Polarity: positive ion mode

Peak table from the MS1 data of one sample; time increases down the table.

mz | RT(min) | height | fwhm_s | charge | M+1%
993.340 | 3.94 | 3.8e3 | 3 | - | -
908.743 | 3.95 | 4.5e3 | 2 | - | -
861.448 | 3.95 | 4.0e3 | 3 | - | -
826.676 | 3.95 | 3.5e3 | 2 | - | -
799.293 | 3.96 | 6.0e3 | 2 | - | -
787.606 | 3.96 | 4.2e3 | 7 | - | -
842.395 | 3.96 | 3.2e3 | 2 | - | -
797.166 | 3.97 | 9.1e3 | 3 | - | -
688.550 | 3.97 | 7.9e3 | 3 | - | -
783.584 | 3.98 | 4.0e3 | 5 | - | -
890.827 | 3.98 | 7.2e3 | 4 | - | -
881.653 | 3.98 | 3.3e3 | 3 | - | -
761.594 | 3.99 | 7.0e3 | 4 | - | -
782.567 | 3.99 | 6.3e3 | 12 | - | -
940.238 | 3.99 | 4.2e3 | 6 | - | -
946.691 | 3.99 | 3.4e3 | 3 | - | -
810.611 | 4.01 | 3.9e3 | 4 | - | -
231.907 | 4.01 | 6.9e3 | 134 | - | -
273.955 | 4.01 | 5.9e3 | 4 | - | -
151.034 | 4.01 | 5.2e3 | 4 | - | -
255.945 | 4.03 | 8.1e3 | 3 | - | -
946.518 | 4.03 | 3.4e3 | 2 | - | -
780.553 | 4.03 | 3.7e3 | 4 | - | -
883.286 | 4.03 | 2.9e3 | 2 | - | -
756.554 | 4.04 | 4.3e3 | 3 | - | -
882.469 | 4.04 | 4.3e3 | 2 | - | -
882.573 | 4.04 | 4.0e3 | 3 | - | -
946.314 | 4.04 | 3.4e3 | 2 | - | -
757.255 | 4.05 | 4.9e3 | 3 | - | -
61.007 | 4.05 | 3.0e3 | 7 | - | -
786.599 | 4.06 | 7.7e3 | 18 | - | -
722.385 | 4.06 | 3.0e3 | 3 | - | -
761.588 | 4.07 | 5.4e3 | 11 | - | -
657.235 | 4.08 | 3.5e3 | 20 | - | -
366.139 | 4.08 | 3.2e3 | 21 | - | -
757.558 | 4.08 | 3.0e3 | 4 | - | -
783.264 | 4.09 | 3.6e3 | 2 | - | -
759.566 | 4.10 | 3.8e3 | 4 | - | -
872.908 | 4.12 | 3.2e3 | 4 | - | -
296.118 | 4.13 | 4.6e3 | 2 | - | -
